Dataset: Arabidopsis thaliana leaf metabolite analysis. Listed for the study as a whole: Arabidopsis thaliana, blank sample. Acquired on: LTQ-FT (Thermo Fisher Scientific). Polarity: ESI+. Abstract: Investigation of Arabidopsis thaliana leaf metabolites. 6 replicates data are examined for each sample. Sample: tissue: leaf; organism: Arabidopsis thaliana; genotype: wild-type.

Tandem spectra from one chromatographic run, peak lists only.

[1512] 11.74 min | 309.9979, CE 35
MAIN PEAKS [25-100%]:
244.0430	246.0335	267.9303	281.9627
OTHER PEAKS [0-25%]:
175.1359	177.0838	202.1373	203.2372	203.9962	208.1402	209.0500	210.1100	211.1105	217.9989	224.9750	240.0756	245.0384	247.1080	265.9941	267.0191	268.9873	279.9011	280.9867	283.1253	301.3129

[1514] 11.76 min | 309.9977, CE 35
MAIN PEAKS [25-100%]:
244.0230	246.0655	267.8943	281.9747
OTHER PEAKS [0-25%]:
175.0271	177.1351	180.0564	202.0309	203.0135	204.0407	208.0463	209.1478	210.1267	211.2234	225.0837	239.9458	245.0375	247.1461	265.9444	266.9652	269.0242	279.9207	280.9520	283.0255

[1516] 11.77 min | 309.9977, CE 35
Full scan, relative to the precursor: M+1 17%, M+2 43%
MAIN PEAKS [25-100%]:
244.0170	246.0237	267.9420	282.0652
OTHER PEAKS [0-25%]:
175.0915	177.1004	180.2136	201.9999	203.0453	203.9918	208.1044	209.1166	210.1856	211.1971	224.9633	240.0476	245.0356	247.0833	265.9984	266.9731	269.0436	280.0655	281.1437	283.0453

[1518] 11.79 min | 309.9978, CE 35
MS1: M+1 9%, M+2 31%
MAIN PEAKS [25-100%]:
244.0350	246.0928	268.0233	281.9871
OTHER PEAKS [0-25%]:
175.1405	176.9345	180.1112	202.0666	203.0657	204.0290	208.1479	209.1417	210.0636	211.0800	224.9917	240.0436	245.1648	247.0729	265.9268	267.1051	268.9232	280.0620	281.1425	283.0620

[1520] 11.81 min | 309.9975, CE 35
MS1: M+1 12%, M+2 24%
MAIN PEAKS [25-100%]:
244.0235	246.0270	267.9946	282.0978
OTHER PEAKS [0-25%]:
174.9991	177.1585	201.9859	203.2069	204.0503	205.1214	208.1965	209.1290	210.1083	211.1840	240.0148	241.8987	245.0918	247.1293	266.2856	267.1180	269.0616	279.9917	281.0422	283.0135

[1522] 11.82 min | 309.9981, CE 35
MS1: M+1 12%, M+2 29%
MAIN PEAKS [25-100%]:
244.0099	246.0502	267.9657	282.0126
OTHER PEAKS [0-25%]:
175.1732	177.0886	180.2195	201.9852	202.9998	204.0734	205.0681	208.0746	209.1236	210.2120	211.1728	225.0400	240.1289	245.0253	247.0374	266.0206	267.0464	268.9816	279.9608	281.1534	283.0182

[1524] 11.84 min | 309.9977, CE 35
MAIN PEAKS [25-100%]:
204.1158	244.0617	245.0475	246.1552	267.9344	281.9882
OTHER PEAKS [0-25%]:
175.1366	177.1828	180.0744	202.0886	203.0764	208.0735	209.1605	210.2267	211.1322	218.1634	224.9596	240.0318	247.0651	265.8140	267.1076	268.9305	280.1259	280.9893	282.9826

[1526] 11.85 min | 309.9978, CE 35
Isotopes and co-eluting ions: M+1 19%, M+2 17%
MAIN PEAKS [25-100%]:
244.0562	246.0528	267.9476	282.0130
OTHER PEAKS [0-25%]:
174.9474	177.1611	180.1852	202.0194	203.0600	203.9529	208.1207	209.1261	210.1604	211.1541	225.0236	240.0287	242.0903	245.0556	247.0942	265.8937	266.9535	268.9723	280.0739	281.0511	283.0995

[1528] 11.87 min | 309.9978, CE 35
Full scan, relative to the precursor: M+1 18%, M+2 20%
MAIN PEAKS [25-100%]:
244.0391	246.0129	267.9547	282.0225
OTHER PEAKS [0-25%]:
175.1018	177.0895	180.1691	201.9746	203.0885	204.0709	205.0544	208.1202	209.1481	210.1092	211.1397	225.0744	240.1150	245.0064	247.1313	266.0611	267.1031	268.9875	280.1057	281.0635	283.0457

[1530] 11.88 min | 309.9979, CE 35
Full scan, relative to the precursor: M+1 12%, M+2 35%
MAIN PEAKS [25-100%]:
244.0392	246.0397	267.9257	282.0380
OTHER PEAKS [0-25%]:
174.9509	177.0870	202.0214	202.9497	203.9886	208.1347	209.2044	210.1520	211.1200	218.0795	239.9327	245.0614	247.1055	266.2503	267.1022	269.0378	279.9385	281.0534	283.0425

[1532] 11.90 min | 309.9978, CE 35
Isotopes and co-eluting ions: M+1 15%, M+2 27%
MAIN PEAKS [25-100%]:
244.0532	246.0750	267.9240	281.9902
OTHER PEAKS [0-25%]:
175.0386	177.1372	180.0445	202.0433	203.0849	204.0249	208.0785	209.0984	210.0768	211.1379	240.0584	245.0756	247.1748	265.8402	267.0584	269.0416	280.0514	281.0450	283.0966

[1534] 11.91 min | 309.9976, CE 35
MAIN PEAKS [25-100%]:
244.0006	246.0855	267.9413	281.9928
OTHER PEAKS [0-25%]:
177.1040	180.0776	201.9958	203.0376	204.0710	208.1687	209.1899	210.1617	211.1661	225.0373	240.0252	245.2054	247.1684	266.9647	268.8972	279.9962	281.1620	283.1222

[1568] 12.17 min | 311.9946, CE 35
MAIN PEAKS [25-100%]:
204.0578	246.0833	247.0696	248.0442	269.9988	282.0022	283.0358	284.0850
OTHER PEAKS [0-25%]:
175.0478	177.1785	178.1266	179.0569	180.0741	182.2248	202.0990	202.9897	204.9938	206.0611	208.1607	209.2294	210.2126	211.2372	217.8938	227.0928	242.1299	244.0754	245.2700	249.0320	267.9111	269.0370	271.0309	285.0548

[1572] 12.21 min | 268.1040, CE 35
MAIN PEAKS [25-100%]:
136.1283
OTHER PEAKS [0-25%]:
137.2195

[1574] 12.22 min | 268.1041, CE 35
MAIN PEAKS [25-100%]:
136.1212
OTHER PEAKS [0-25%]:
137.1196	239.9721

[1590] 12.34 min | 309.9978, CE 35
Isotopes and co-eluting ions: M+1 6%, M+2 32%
MAIN PEAKS [25-100%]:
244.0407	246.0173	267.9390	281.9859
OTHER PEAKS [0-25%]:
175.1369	175.8490	177.1623	180.0758	182.2167	202.1393	203.1715	203.9975	208.1380	209.1281	210.1960	211.0863	217.9743	225.0120	240.0603	245.0746	247.1420	267.0753	268.9510	279.8893	281.1311	283.0035	291.0734

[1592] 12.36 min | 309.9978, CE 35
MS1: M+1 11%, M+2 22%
MAIN PEAKS [25-100%]:
243.9857	245.0871	246.0538	267.9459	282.0266
OTHER PEAKS [0-25%]:
175.0847	176.0791	177.1246	180.1752	201.9962	203.0002	204.0668	205.1255	208.1064	209.1366	210.1128	211.1685	216.0014	239.9998	247.1510	266.0372	266.9719	268.9808	280.0269	281.1443	283.0765	291.0850

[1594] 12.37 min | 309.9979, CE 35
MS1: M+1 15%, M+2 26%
MAIN PEAKS [25-100%]:
244.0876	246.0457	267.9283	281.9597
OTHER PEAKS [0-25%]:
175.0081	177.1031	180.1598	202.0983	203.1549	204.1037	208.0771	209.0960	210.0182	211.0676	225.1150	239.8512	245.0954	247.1682	265.8895	267.0848	269.0214	280.0575	280.9915	283.0606

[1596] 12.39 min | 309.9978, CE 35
MAIN PEAKS [25-100%]:
203.9949	244.0514	246.0573	267.9124	282.0115
OTHER PEAKS [0-25%]:
175.0567	176.0139	176.9845	180.1677	202.0085	203.0110	208.1490	209.1777	210.1545	211.1818	224.9856	240.0402	245.0787	247.1199	266.1592	266.9724	268.9916	280.0050	281.2149	283.0906

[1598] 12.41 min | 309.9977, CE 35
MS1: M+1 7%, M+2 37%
MAIN PEAKS [25-100%]:
203.9675	244.0455	246.0325	267.9883	282.0263
OTHER PEAKS [0-25%]:
175.1147	177.1073	180.1685	201.9788	203.0293	208.1062	209.1983	210.1551	211.1017	218.1005	225.0224	240.0593	245.0216	247.0050	265.9807	267.2290	269.0856	280.0526	281.1341	283.0834

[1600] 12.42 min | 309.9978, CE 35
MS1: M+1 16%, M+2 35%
MAIN PEAKS [25-100%]:
244.0176	246.0965	267.8933	281.9774
OTHER PEAKS [0-25%]:
175.0382	177.1514	180.1619	202.0370	203.0265	204.0460	208.1072	209.1105	210.1613	225.0573	240.0882	245.1790	247.1214	265.9714	267.0970	268.9719	280.0529	281.0995	283.1004

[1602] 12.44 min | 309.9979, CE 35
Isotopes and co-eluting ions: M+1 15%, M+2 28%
MAIN PEAKS [25-100%]:
244.0325	246.0883	267.9311	281.9741
OTHER PEAKS [0-25%]:
175.0611	177.0191	180.1092	202.0123	203.0245	204.0693	208.1302	209.0861	210.0289	211.1285	225.0523	239.9638	245.0517	247.0724	265.8842	267.0975	269.0169	280.0689	280.9801	282.9461

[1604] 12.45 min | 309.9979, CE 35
MAIN PEAKS [25-100%]:
244.0328	246.0290	267.9807	282.0301
OTHER PEAKS [0-25%]:
175.0669	177.0334	180.0938	202.0955	203.1420	204.0997	204.9806	208.0710	209.1109	210.1364	211.2155	225.0157	239.9952	245.0557	247.1624	265.9011	267.0726	268.9153	280.0305	281.1901	283.1521

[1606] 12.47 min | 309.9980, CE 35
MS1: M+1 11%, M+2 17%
MAIN PEAKS [25-100%]:
244.0731	246.0859	267.9154	281.9306
OTHER PEAKS [0-25%]:
175.0051	177.0932	180.1131	202.0233	202.9968	204.0763	205.1725	208.0745	209.0464	210.1074	211.1099	218.0229	240.0835	245.1609	247.1876	265.9056	267.1383	269.0325	279.9071	280.9663	283.0274

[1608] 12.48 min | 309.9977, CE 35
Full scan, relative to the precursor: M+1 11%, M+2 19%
MAIN PEAKS [25-100%]:
244.0319	245.0467	246.0190	267.9589	282.0163
OTHER PEAKS [0-25%]:
174.9896	177.0201	180.1472	201.9998	203.2209	204.0773	208.1058	209.0482	210.1840	211.1868	218.1281	239.9819	247.0469	267.0428	268.9215	280.0022	281.0284	283.0883

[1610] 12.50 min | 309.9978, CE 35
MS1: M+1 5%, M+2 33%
MAIN PEAKS [25-100%]:
244.0593	246.0482	267.9270	281.9873
OTHER PEAKS [0-25%]:
174.9850	176.2062	177.1482	180.0246	202.0183	203.1398	204.0258	208.1146	209.0758	210.1310	211.0648	218.1279	225.0321	240.0589	245.1012	247.1167	266.0132	266.9550	268.9602	279.9834	281.1589	283.0019

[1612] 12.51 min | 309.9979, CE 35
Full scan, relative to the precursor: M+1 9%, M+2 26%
MAIN PEAKS [25-100%]:
244.0460	246.0305	267.9371	282.0300
OTHER PEAKS [0-25%]:
175.0652	175.9722	177.0592	180.0401	201.9581	202.9778	204.0701	208.2109	209.1189	210.1324	211.1405	225.0468	240.0403	245.0573	247.0551	266.1030	267.1318	269.0201	280.0013	280.9829	282.9698

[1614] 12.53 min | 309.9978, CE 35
MAIN PEAKS [25-100%]:
244.0504	246.0431	268.0086	282.0383
OTHER PEAKS [0-25%]:
175.1098	177.1138	180.1621	201.9906	202.9721	204.0610	208.0905	209.1014	210.0903	211.0301	224.8840	240.0977	245.0060	247.1830	266.1036	267.0009	269.0251	279.9880	281.1258	283.0825

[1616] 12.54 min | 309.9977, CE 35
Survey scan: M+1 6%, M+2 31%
MAIN PEAKS [25-100%]:
243.9773	246.0143	267.9595	281.9895
OTHER PEAKS [0-25%]:
175.0740	177.0176	180.1892	201.9417	203.0515	204.0416	208.2151	209.0978	210.1140	211.1123	240.0389	244.9912	247.1006	267.0619	268.9824	280.1121	281.0054	283.0681

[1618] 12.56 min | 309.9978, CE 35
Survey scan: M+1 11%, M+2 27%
MAIN PEAKS [25-100%]:
244.0229	246.0419	267.9500	282.0086
OTHER PEAKS [0-25%]:
175.0355	177.0641	201.9773	203.0415	204.0136	208.0532	209.0939	210.0542	211.1219	218.1174	225.0554	240.0494	245.0180	247.1463	265.9732	267.0869	269.0002	279.9349	280.9803	283.0850

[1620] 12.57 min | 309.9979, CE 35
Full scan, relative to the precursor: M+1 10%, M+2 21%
MAIN PEAKS [25-100%]:
244.0341	245.0316	246.0999	267.9301	281.9800
OTHER PEAKS [0-25%]:
175.0591	177.0735	180.1718	202.0145	203.0451	203.9967	208.1197	209.1264	210.0849	211.0264	218.1884	224.9408	239.9108	247.1891	266.1822	267.1422	268.9767	280.0380	281.1974	283.0718

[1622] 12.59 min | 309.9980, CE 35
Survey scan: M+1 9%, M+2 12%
MAIN PEAKS [25-100%]:
244.0519	246.1239	267.9186	281.9796
OTHER PEAKS [0-25%]:
175.1543	177.0072	202.1141	203.0698	204.0066	208.0847	209.0954	210.0997	211.2079	224.9538	240.0819	245.1559	247.1493	265.9651	267.0905	269.0094	279.9088	280.9705	283.0830

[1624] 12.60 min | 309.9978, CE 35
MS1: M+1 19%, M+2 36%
MAIN PEAKS [25-100%]:
244.0222	246.0361	267.9721	282.0384
OTHER PEAKS [0-25%]:
175.0808	176.9753	180.1986	201.9944	203.0719	203.9901	209.1494	210.1351	211.2164	225.0286	240.0578	245.0019	247.1264	267.0958	269.0111	279.9257	281.0469	283.0953

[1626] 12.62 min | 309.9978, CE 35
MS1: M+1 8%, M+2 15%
MAIN PEAKS [25-100%]:
203.9951	244.0467	245.0814	246.0817	267.8843	281.9754
OTHER PEAKS [0-25%]:
175.1555	177.1012	180.1055	202.0897	203.0673	208.1256	209.0697	210.0655	211.1187	224.9592	240.0416	247.1612	266.0610	267.1263	268.9961	280.0909	281.2407	283.0281

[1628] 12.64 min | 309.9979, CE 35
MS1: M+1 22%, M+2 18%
MAIN PEAKS [25-100%]:
204.0389	244.0565	245.0686	246.0832	267.9155	282.0005
OTHER PEAKS [0-25%]:
175.1763	177.0958	180.2038	202.0567	203.0485	205.0770	208.0187	209.1377	210.0946	211.2097	218.1482	224.9022	240.0415	247.0667	265.9786	266.9477	268.9203	280.0711	281.0606	282.9430	291.0092

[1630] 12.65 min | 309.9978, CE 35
MAIN PEAKS [25-100%]:
244.0588	246.1354	267.8779	281.9235
OTHER PEAKS [0-25%]:
174.9421	176.1389	177.0281	180.1283	202.0410	202.9980	203.9991	208.0900	209.1610	210.1111	211.1562	225.0047	239.9516	245.0591	247.0401	265.9792	266.9008	269.0623	279.9773	280.9682	283.0681

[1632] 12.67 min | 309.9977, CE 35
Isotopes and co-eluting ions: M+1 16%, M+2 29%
MAIN PEAKS [25-100%]:
244.0019	246.0597	267.9453	282.0927
OTHER PEAKS [0-25%]:
175.1818	177.0648	180.2235	202.0295	203.0253	204.0072	208.1570	209.1298	210.1220	211.1113	217.9135	224.9747	240.0195	245.0116	247.2010	265.9854	267.0795	269.0061	280.0726	281.2266	282.9736

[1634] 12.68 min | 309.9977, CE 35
MAIN PEAKS [25-100%]:
244.0410	246.0504	267.9329	282.0162
OTHER PEAKS [0-25%]:
175.1568	177.1154	180.0984	202.1043	203.1999	204.0074	205.1192	208.1036	209.0615	210.0283	211.0790	224.9977	239.9384	245.0238	247.0859	266.0842	267.1030	268.9096	279.9698	281.0220	283.0540

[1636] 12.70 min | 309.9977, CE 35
MAIN PEAKS [25-100%]:
244.0411	246.0647	267.9310	281.9937
OTHER PEAKS [0-25%]:
175.0700	177.1118	180.1228	202.1297	202.9903	204.0391	205.0500	208.0996	209.0632	210.1117	211.1345	218.0306	239.9597	245.0773	247.1411	266.1174	267.0550	268.8678	280.0125	281.0385	283.1289

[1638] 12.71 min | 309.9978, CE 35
MAIN PEAKS [25-100%]:
244.0457	246.0500	267.9222	281.9871
OTHER PEAKS [0-25%]:
175.0342	177.0798	180.1520	202.0521	203.1384	204.0770	208.1459	209.0791	210.0013	211.0019	224.8140	240.0046	245.0905	247.1481	248.0303	265.9501	267.1093	268.9157	280.0079	281.1635	283.0923
